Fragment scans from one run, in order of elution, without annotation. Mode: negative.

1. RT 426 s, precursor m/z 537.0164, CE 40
[78.958,603],
[91.005,267],
[92.995,296],
[112.984,641],
[196.893,254],
[220.123,549],
[220.149,813],
[246.998,248],
[302.986,493],
[352.984,999],
[372.987,513],
[388.985,320],
[392.995,496],
[456.990,436],
[476.991,454],
[497.000,407],
[516.996,435]

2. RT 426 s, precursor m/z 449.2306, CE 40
[78.958,68],
[152.995,63],
[167.010,50],
[222.194,138],
[240.987,58],
[252.987,59],
[264.987,65],
[266.988,52],
[281.212,999],
[281.248,174],
[284.995,59],
[290.985,53],
[300.988,105],
[302.986,73],
[320.995,67],
[340.983,57],
[348.990,57],
[368.984,55],
[388.981,182],
[408.988,131],
[428.987,181],
[449.226,205]

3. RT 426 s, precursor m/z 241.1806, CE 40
[92.994,35],
[104.953,379],
[110.975,179],
[137.000,33],
[154.992,175],
[157.007,48],
[173.000,29],
[192.989,59],
[197.153,49],
[200.996,70],
[218.176,170],
[218.202,145],
[220.983,217],
[221.004,72],
[225.026,53],
[239.072,29],
[241.180,999]

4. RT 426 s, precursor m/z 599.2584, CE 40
[68.995,67],
[78.958,137],
[100.932,65],
[110.984,69],
[112.984,87],
[146.937,74],
[152.995,66],
[167.010,156],
[174.955,114],
[185.020,89],
[267.195,78],
[295.264,999],
[303.223,74],
[308.998,62],
[355.743,61],
[374.992,75],
[414.982,133],
[434.992,95],
[463.284,570],
[475.003,72],
[531.272,206],
[533.227,67]

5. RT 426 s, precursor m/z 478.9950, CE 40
[78.958,290],
[206.898,844],
[219.853,613],
[246.998,152],
[264.990,134],
[274.885,509],
[281.212,999],
[282.215,137],
[283.229,249],
[302.985,178],
[311.224,205],
[314.986,134],
[323.001,133],
[342.982,160],
[350.986,139],
[352.983,249],
[378.987,123],
[382.093,124],
[398.994,160],
[418.988,378],
[438.988,430],
[458.993,244]

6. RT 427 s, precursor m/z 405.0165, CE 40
[59.889,130],
[78.931,140],
[84.012,152],
[172.885,244],
[200.880,690],
[204.989,165],
[206.183,153],
[216.989,147],
[240.990,511],
[254.985,135],
[260.996,218],
[268.237,136],
[268.869,657],
[276.991,379],
[281.002,257],
[296.996,167],
[304.984,290],
[316.985,240],
[324.992,487],
[344.995,399],
[364.980,999],
[384.990,755]

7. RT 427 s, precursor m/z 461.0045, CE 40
[65.017,236],
[149.949,249],
[213.084,241],
[224.812,453],
[240.989,292],
[264.989,386],
[298.886,248],
[302.987,436],
[314.988,429],
[352.983,485],
[380.976,608],
[400.989,999],
[420.995,787],
[440.991,978]

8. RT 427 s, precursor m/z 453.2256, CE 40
[78.958,86],
[110.984,73],
[112.984,999],
[180.972,148],
[183.102,51],
[185.021,35],
[248.960,312],
[267.196,335],
[316.947,33],
[392.982,38],
[412.988,32],
[432.994,39],
[453.227,47]

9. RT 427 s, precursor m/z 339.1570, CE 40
[78.958,102],
[96.959,917],
[102.947,63],
[110.984,59],
[130.888,60],
[167.010,64],
[171.138,999],
[172.141,53],
[174.877,52],
[202.992,37],
[214.993,38],
[218.867,78],
[230.986,49],
[250.994,63],
[252.989,34],
[258.999,43],
[268.982,36],
[278.983,140],
[288.988,33],
[290.985,144],
[298.994,104],
[318.985,113]

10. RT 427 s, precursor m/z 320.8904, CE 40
[78.958,156],
[92.995,96],
[116.927,999],
[117.927,92],
[138.889,56],
[150.957,54],
[173.059,137],
[174.954,72],
[184.900,70],
[184.916,94],
[201.055,225],
[204.989,134],
[206.897,97],
[216.988,80],
[240.989,132],
[252.990,243],
[254.986,299],
[260.997,86],
[272.995,114],
[280.983,94],
[300.987,351],
[305.347,67]

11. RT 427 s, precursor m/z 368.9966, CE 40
[78.958,375],
[92.995,132],
[136.931,322],
[164.926,981],
[174.955,378],
[178.992,224],
[200.022,158],
[204.988,132],
[216.990,212],
[232.914,330],
[240.989,140],
[244.985,149],
[264.991,204],
[288.989,262],
[300.989,189],
[301.122,126],
[302.988,257],
[308.995,144],
[328.980,999],
[340.981,151],
[348.988,736]

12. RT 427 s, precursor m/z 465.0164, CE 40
[78.958,195],
[110.984,79],
[140.011,33],
[167.011,87],
[196.038,30],
[218.216,55],
[218.244,32],
[267.198,224],
[267.234,155],
[268.201,50],
[269.212,87],
[295.264,271],
[296.267,999],
[297.270,108]

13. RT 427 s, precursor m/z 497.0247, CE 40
[78.958,157],
[89.058,74],
[152.995,183],
[218.192,126],
[218.230,282],
[224.812,136],
[251.203,104],
[264.989,164],
[269.212,999],
[284.972,104],
[307.724,73],
[340.983,175],
[352.991,74],
[376.983,110],
[388.995,83],
[396.988,98],
[408.989,95],
[416.989,156],
[433.011,100],
[436.991,219],
[456.992,250],
[476.984,214]

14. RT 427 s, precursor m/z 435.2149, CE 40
[78.958,128],
[110.984,92],
[167.010,93],
[185.021,54],
[267.197,999],
[267.233,610],
[268.200,32],
[435.217,235]

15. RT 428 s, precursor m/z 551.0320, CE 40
[65.913,96],
[75.009,89],
[78.958,152],
[218.000,224],
[218.024,999],
[290.986,155],
[326.986,348],
[338.988,115],
[340.984,127],
[346.994,230],
[362.989,116],
[366.997,119],
[387.005,171],
[417.855,117],
[422.991,107],
[430.995,119],
[450.987,219],
[470.986,140],
[490.980,194],
[510.997,192],
[531.004,150]

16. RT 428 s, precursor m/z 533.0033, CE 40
[78.958,338],
[110.984,218],
[146.923,133],
[267.197,170],
[267.233,263],
[269.212,198],
[295.264,318],
[296.267,999],
[297.270,228],
[302.988,130],
[329.002,131],
[340.981,154],
[368.976,142],
[388.985,126],
[432.990,162],
[452.986,169],
[464.291,592],
[465.292,257],
[473.000,134],
[492.995,139],
[513.003,197],
[533.003,383]

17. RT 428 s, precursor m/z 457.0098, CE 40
[82.085,198],
[167.011,316],
[203.195,216],
[206.898,211],
[219.843,190],
[221.210,999],
[233.283,205],
[290.984,218],
[302.987,242],
[326.985,391],
[336.989,308],
[340.982,298],
[350.986,216],
[356.993,355],
[376.988,733],
[388.982,373],
[396.988,999],
[416.994,925],
[436.992,727]

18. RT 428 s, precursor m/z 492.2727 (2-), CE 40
[78.958,255],
[138.398,116],
[152.995,439],
[217.709,999],
[217.735,392],
[227.200,915],
[267.233,649],
[287.868,141],
[295.229,319],
[344.939,589],
[364.990,125],
[391.996,106],
[432.990,193],
[452.985,220],
[472.987,213],
[492.271,831],
[510.985,148],
[548.958,114],
[813.534,141]

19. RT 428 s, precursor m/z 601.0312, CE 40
[78.958,503],
[90.932,509],
[92.994,473],
[99.039,375],
[115.920,698],
[165.133,374],
[178.992,434],
[204.990,446],
[217.784,398],
[224.806,763],
[269.210,467],
[296.269,655],
[328.905,539],
[376.978,855],
[396.992,945],
[416.994,999],
[429.326,456],
[464.288,568]

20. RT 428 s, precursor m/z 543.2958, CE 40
[55.985,30],
[59.013,301],
[87.043,31],
[149.096,90],
[152.996,34],
[177.127,88],
[203.108,32],
[219.008,192],
[219.034,46],
[221.095,55],
[221.118,999],
[291.158,140],
[337.248,30],
[339.177,34],
[374.985,36],
[376.987,39],
[381.190,34],
[442.990,39],
[462.991,64],
[523.007,43],
[543.296,857]

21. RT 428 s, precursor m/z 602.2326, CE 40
[78.958,192],
[112.984,101],
[115.919,128],
[269.212,999],
[348.998,93],
[466.255,783],
[534.245,151],
[585.665,92],
[593.598,98]

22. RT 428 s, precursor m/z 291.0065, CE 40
[69.057,198],
[92.995,252],
[112.984,766],
[116.995,383],
[154.993,232],
[166.991,632],
[186.999,886],
[202.992,524],
[204.989,772],
[207.005,401],
[222.999,360],
[224.806,396],
[230.987,471],
[240.988,490],
[242.778,193],
[250.994,999],
[270.978,386],
[271.003,625]

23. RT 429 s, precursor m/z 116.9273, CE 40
[99.924,184],
[100.925,24],
[116.928,999]

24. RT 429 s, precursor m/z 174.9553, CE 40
[118.965,343],
[146.960,999],
[160.976,49],
[174.955,138]

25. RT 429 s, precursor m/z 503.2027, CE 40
[55.905,41],
[72.918,43],
[78.958,200],
[110.984,114],
[167.011,103],
[185.022,50],
[267.197,999],
[267.233,867],
[326.988,94],
[344.772,47],
[376.984,52],
[378.986,55],
[402.989,59],
[414.983,57],
[422.996,62],
[435.215,452],
[435.262,216],
[442.988,98],
[462.987,67],
[482.993,105]

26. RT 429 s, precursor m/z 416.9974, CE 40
[58.027,97],
[78.084,106],
[78.958,122],
[99.925,129],
[115.919,108],
[216.989,127],
[218.198,251],
[218.223,999],
[228.991,223],
[240.989,165],
[252.990,179],
[288.987,218],
[290.985,307],
[316.985,128],
[326.987,197],
[328.987,128],
[333.111,117],
[336.992,195],
[356.987,460],
[376.983,600],
[396.987,540]

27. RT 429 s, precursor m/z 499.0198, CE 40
[78.958,503],
[158.978,799],
[169.077,278],
[218.178,530],
[218.220,905],
[226.965,570],
[264.988,283],
[267.234,554],
[271.228,514],
[314.985,530],
[330.999,404],
[350.988,562],
[352.985,485],
[354.997,404],
[418.987,465],
[438.994,929],
[458.997,999],
[478.994,714]

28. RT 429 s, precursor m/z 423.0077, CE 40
[65.089,110],
[68.995,97],
[78.958,677],
[101.045,106],
[152.995,752],
[218.100,132],
[218.125,999],
[253.218,225],
[254.221,553],
[255.233,846],
[278.986,246],
[298.993,155],
[314.988,418],
[342.981,213],
[362.984,220],
[382.990,220],
[402.984,608]

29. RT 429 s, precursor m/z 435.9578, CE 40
[78.958,177],
[110.984,137],
[167.010,144],
[185.021,59],
[218.948,44],
[267.196,917],
[267.233,999],
[268.200,193],
[268.236,159],
[269.211,207],
[311.974,77],
[435.954,58]

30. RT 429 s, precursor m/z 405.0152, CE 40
[172.885,474],
[180.990,174],
[200.881,877],
[240.988,590],
[260.995,418],
[268.869,578],
[269.211,227],
[281.003,197],
[296.994,232],
[304.984,288],
[324.991,516],
[344.998,395],
[364.979,999],
[384.983,828]

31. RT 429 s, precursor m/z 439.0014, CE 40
[59.013,62],
[78.958,245],
[110.984,120],
[155.107,58],
[156.110,61],
[167.010,89],
[168.013,38],
[171.101,48],
[185.021,38],
[241.180,40],
[251.201,66],
[252.205,105],
[269.212,366],
[270.215,999],
[271.218,342],
[302.984,44],
[338.990,90],
[350.986,41],
[358.993,58],
[378.988,100],
[398.994,100],
[418.996,97]

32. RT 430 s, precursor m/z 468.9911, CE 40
[78.958,192],
[112.984,71],
[140.011,60],
[196.037,62],
[196.868,31],
[228.990,30],
[264.991,33],
[266.986,59],
[269.212,52],
[270.214,47],
[271.227,999],
[272.230,210],
[290.988,40],
[301.237,53],
[305.002,31],
[325.010,35],
[348.991,35],
[352.985,33],
[388.989,90],
[408.992,72],
[428.985,110],
[448.995,101]

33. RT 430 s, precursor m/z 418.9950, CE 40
[78.957,137],
[92.994,165],
[115.919,125],
[181.206,143],
[220.062,499],
[220.088,301],
[234.998,214],
[249.730,140],
[255.006,158],
[264.992,176],
[266.986,196],
[290.988,211],
[314.986,232],
[328.984,218],
[330.980,196],
[338.987,426],
[352.987,155],
[358.993,227],
[378.931,131],
[378.988,648],
[398.986,645],
[418.989,999]

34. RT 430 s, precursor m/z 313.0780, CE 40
[74.989,229],
[91.021,999],
[93.000,78],
[146.960,51],
[174.955,45],
[216.990,58],
[218.788,231],
[242.985,42],
[244.983,46],
[252.987,158],
[264.989,57],
[272.997,148],
[292.985,99],
[293.009,62],
[297.046,33]

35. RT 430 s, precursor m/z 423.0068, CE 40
[68.995,109],
[78.958,666],
[110.984,139],
[152.995,804],
[167.010,191],
[188.858,104],
[219.232,177],
[219.258,631],
[227.202,123],
[253.216,275],
[254.220,579],
[255.233,999],
[276.989,109],
[278.986,331],
[298.993,290],
[314.987,343],
[316.983,139],
[342.983,399],
[362.989,340],
[381.205,114],
[382.991,228],
[402.983,487]

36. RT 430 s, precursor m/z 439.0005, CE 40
[59.013,101],
[78.958,231],
[110.984,160],
[155.106,73],
[156.110,62],
[167.010,107],
[171.101,44],
[185.021,46],
[241.180,71],
[251.201,77],
[252.204,132],
[269.212,439],
[270.215,999],
[271.218,355],
[302.987,50],
[318.744,44],
[338.996,49],
[352.984,42],
[358.987,68],
[378.983,120],
[398.993,132],
[418.987,141]

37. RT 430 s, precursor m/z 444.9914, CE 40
[104.953,911],
[112.984,326],
[140.016,230],
[224.176,192],
[240.930,631],
[240.986,228],
[252.990,258],
[288.991,226],
[290.986,446],
[338.991,284],
[364.982,999],
[369.988,239],
[377.004,250],
[384.994,498],
[404.993,896],
[424.995,933]

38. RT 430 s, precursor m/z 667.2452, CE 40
[78.958,178],
[86.970,60],
[96.924,52],
[110.985,98],
[112.985,245],
[140.059,65],
[167.011,190],
[221.172,302],
[295.264,999],
[375.946,68],
[411.490,59],
[421.172,61],
[463.283,589],
[531.270,312],
[644.152,63]

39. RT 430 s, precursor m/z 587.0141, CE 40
[78.958,833],
[110.975,631],
[152.994,466],
[247.884,366],
[327.354,402],
[358.996,376],
[402.984,657],
[422.988,443],
[567.003,574],
[587.013,999]

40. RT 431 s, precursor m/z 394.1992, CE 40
[59.013,68],
[78.958,194],
[100.933,51],
[102.948,142],
[140.010,53],
[146.937,143],
[155.143,43],
[190.928,130],
[196.037,103],
[197.154,999],
[227.201,489],
[314.987,101],
[326.986,63],
[334.984,55],
[339.085,43],
[354.992,88],
[374.990,87],
[394.200,361]

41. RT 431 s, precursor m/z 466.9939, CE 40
[78.958,249],
[127.075,45],
[140.010,83],
[155.107,34],
[171.103,40],
[196.037,125],
[214.049,50],
[251.200,127],
[252.205,40],
[269.212,999],
[269.245,35],
[270.215,390],
[271.229,66],
[290.988,33],
[296.268,38],
[386.987,33],
[406.993,41],
[426.993,50],
[446.996,54],
[466.987,129]

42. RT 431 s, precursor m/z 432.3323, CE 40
[90.057,101],
[140.032,122],
[200.141,123],
[206.993,109],
[215.809,115],
[219.848,225],
[219.873,768],
[268.942,331],
[278.983,163],
[284.973,999],
[302.983,149],
[352.985,267],
[372.985,182],
[392.983,168],
[412.988,184]

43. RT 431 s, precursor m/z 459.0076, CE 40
[78.958,326],
[121.143,287],
[215.091,330],
[296.996,335],
[302.986,435],
[337.982,358],
[350.989,466],
[352.983,673],
[358.993,498],
[378.988,448],
[379.414,298],
[390.982,391],
[398.986,311],
[438.993,999]

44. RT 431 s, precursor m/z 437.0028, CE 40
[78.958,92],
[110.984,86],
[155.107,66],
[167.010,89],
[185.021,34],
[251.201,132],
[268.236,50],
[269.212,999]

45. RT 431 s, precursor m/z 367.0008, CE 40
[78.958,328],
[116.995,303],
[198.998,302],
[224.814,364],
[236.792,235],
[240.990,347],
[255.841,219],
[278.986,303],
[306.981,379],
[318.977,239],
[326.986,999],
[346.994,744],
[349.127,263]

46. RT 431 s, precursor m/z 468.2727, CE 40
[78.958,378],
[79.953,70],
[80.002,70],
[112.984,195],
[196.868,82],
[216.988,75],
[219.038,514],
[262.882,76],
[264.990,116],
[266.019,73],
[271.227,306],
[272.231,999],
[301.239,106],
[325.011,85],
[340.985,87],
[380.986,74],
[388.986,198],
[400.984,97],
[408.991,215],
[423.747,70],
[428.978,295],
[448.996,259]

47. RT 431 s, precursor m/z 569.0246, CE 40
[152.995,259],
[218.811,404],
[218.837,999],
[364.980,417],
[384.994,251],
[404.993,245],
[425.000,223],
[445.009,184],
[448.991,188],
[469.002,175],
[488.988,224],
[496.394,182],
[508.994,203],
[529.001,249]

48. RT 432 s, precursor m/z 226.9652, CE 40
[86.992,131],
[92.994,91],
[102.988,211],
[114.988,133],
[127.013,45],
[130.982,999],
[140.994,82],
[142.992,115],
[158.977,943],
[159.006,57],
[159.978,69],
[162.998,134],
[178.991,133],
[187.000,53],
[206.987,94]

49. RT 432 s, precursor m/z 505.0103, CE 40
[78.958,161],
[110.984,60],
[152.995,95],
[164.926,99],
[167.010,105],
[174.955,52],
[220.952,153],
[251.202,132],
[253.216,153],
[267.232,160],
[268.234,53],
[269.212,999],
[340.984,51],
[376.988,93],
[380.994,56],
[401.005,46],
[404.977,50],
[437.161,45],
[437.230,867],
[444.983,61],
[464.996,69],
[484.997,59]

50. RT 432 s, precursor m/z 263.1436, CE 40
[57.000,68],
[78.958,223],
[80.964,73],
[92.928,207],
[96.959,75],
[99.924,119],
[115.919,132],
[129.070,57],
[148.917,100],
[157.065,249],
[159.080,170],
[166.991,74],
[178.992,66],
[194.987,137],
[202.992,265],
[214.992,124],
[219.174,68],
[222.979,102],
[222.999,220],
[242.983,410],
[243.010,119],
[263.141,999]

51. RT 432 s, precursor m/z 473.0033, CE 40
[78.957,259],
[162.824,137],
[172.884,202],
[197.143,154],
[200.880,387],
[217.131,134],
[218.059,546],
[218.087,999],
[227.201,444],
[288.987,168],
[290.987,151],
[320.994,160],
[328.983,311],
[348.986,168],
[352.993,149],
[364.982,234],
[392.984,417],
[404.973,148],
[412.987,427],
[432.991,323],
[452.987,445]

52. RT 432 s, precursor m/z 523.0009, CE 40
[78.958,433],
[92.994,302],
[112.985,428],
[142.961,216],
[152.995,360],
[223.780,213],
[295.265,833],
[313.341,208],
[374.987,406],
[376.985,419],
[394.985,217],
[442.976,283],
[462.986,290],
[482.993,492],
[502.997,420],
[522.995,999]

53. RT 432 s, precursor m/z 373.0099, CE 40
[68.914,162],
[96.959,210],
[110.974,202],
[146.960,853],
[174.955,999],
[228.988,680],
[248.996,306],
[254.094,281],
[261.129,290],
[264.987,259],
[266.986,452],
[269.002,191],
[292.982,305],
[302.988,252],
[304.916,587],
[306.983,204],
[312.992,568],
[317.917,183],
[332.991,565],
[352.980,965],
[357.014,349]

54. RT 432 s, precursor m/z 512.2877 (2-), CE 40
[78.958,233],
[102.956,58],
[112.985,57],
[152.995,454],
[218.114,107],
[218.153,97],
[218.193,47],
[224.822,70],
[253.218,158],
[267.233,999],
[268.236,93],
[452.993,101],
[471.989,62],
[492.990,80],
[493.981,62],
[512.290,537],
[757.350,84]

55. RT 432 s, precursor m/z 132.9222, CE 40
[100.932,45],
[115.919,999],
[116.919,103],
[117.917,58],
[132.922,100]

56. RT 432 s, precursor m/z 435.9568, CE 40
[78.958,147],
[110.984,102],
[167.010,104],
[185.021,53],
[218.189,52],
[267.196,673],
[267.233,999],
[268.199,148],
[268.236,168],
[269.212,100],
[311.973,80],
[435.955,52]

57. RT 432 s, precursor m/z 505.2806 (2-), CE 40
[78.958,100],
[110.984,63],
[152.995,106],
[155.106,51],
[164.926,105],
[167.010,83],
[174.956,48],
[218.294,224],
[251.201,87],
[253.217,173],
[267.233,188],
[269.212,999],
[270.216,45],
[340.983,88],
[404.982,68],
[424.987,76],
[437.230,828],
[438.234,66],
[444.992,47],
[464.978,122],
[484.994,113],
[505.283,80]

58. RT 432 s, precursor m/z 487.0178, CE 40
[92.995,130],
[218.101,999],
[218.127,288],
[266.987,156],
[302.987,300],
[322.993,253],
[342.998,172],
[363.002,159],
[378.986,138],
[406.996,184],
[426.983,293],
[447.010,196],
[455.125,162],
[466.991,150]

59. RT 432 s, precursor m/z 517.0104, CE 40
[96.856,232],
[174.955,438],
[234.041,271],
[281.213,559],
[281.249,256],
[292.986,347],
[314.987,314],
[326.986,420],
[340.985,440],
[372.992,267],
[416.986,265],
[437.006,244],
[456.984,347],
[474.068,236],
[476.988,466],
[497.005,478],
[517.003,999]

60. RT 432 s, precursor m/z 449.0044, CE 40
[53.902,52],
[78.958,129],
[110.984,90],
[116.994,55],
[152.996,75],
[167.010,90],
[240.990,89],
[268.941,94],
[281.187,33],
[281.213,999],
[281.248,170],
[302.987,101],
[314.985,50],
[340.984,81],
[368.990,112],
[388.990,156],
[408.992,197],
[428.993,204]

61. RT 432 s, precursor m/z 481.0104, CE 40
[78.958,437],
[130.945,151],
[152.995,195],
[196.038,178],
[252.990,168],
[253.217,763],
[268.982,181],
[276.991,175],
[283.227,999],
[284.232,311],
[285.241,189],
[314.985,208],
[316.984,187],
[380.983,244],
[400.987,371],
[440.987,571],
[460.991,328]

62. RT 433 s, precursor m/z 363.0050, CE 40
[50.964,62],
[82.004,60],
[86.993,81],
[93.126,58],
[99.925,75],
[102.987,105],
[114.987,235],
[130.983,499],
[158.978,999],
[159.980,85],
[161.023,71],
[189.125,63],
[226.966,412],
[226.989,93],
[227.201,173],
[256.982,87],
[266.986,73],
[276.987,84],
[302.984,433],
[314.986,76],
[322.991,490],
[342.980,372]

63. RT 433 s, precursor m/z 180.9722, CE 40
[112.984,999]

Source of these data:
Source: Edwardsiella tarda
Acquired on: Agilent 6470A
Treatment: control (no arginine)
Strain: ATCC 15947
Medium: M9 minimal medium
Material: Bacterial cells
Time: 5 h
Sample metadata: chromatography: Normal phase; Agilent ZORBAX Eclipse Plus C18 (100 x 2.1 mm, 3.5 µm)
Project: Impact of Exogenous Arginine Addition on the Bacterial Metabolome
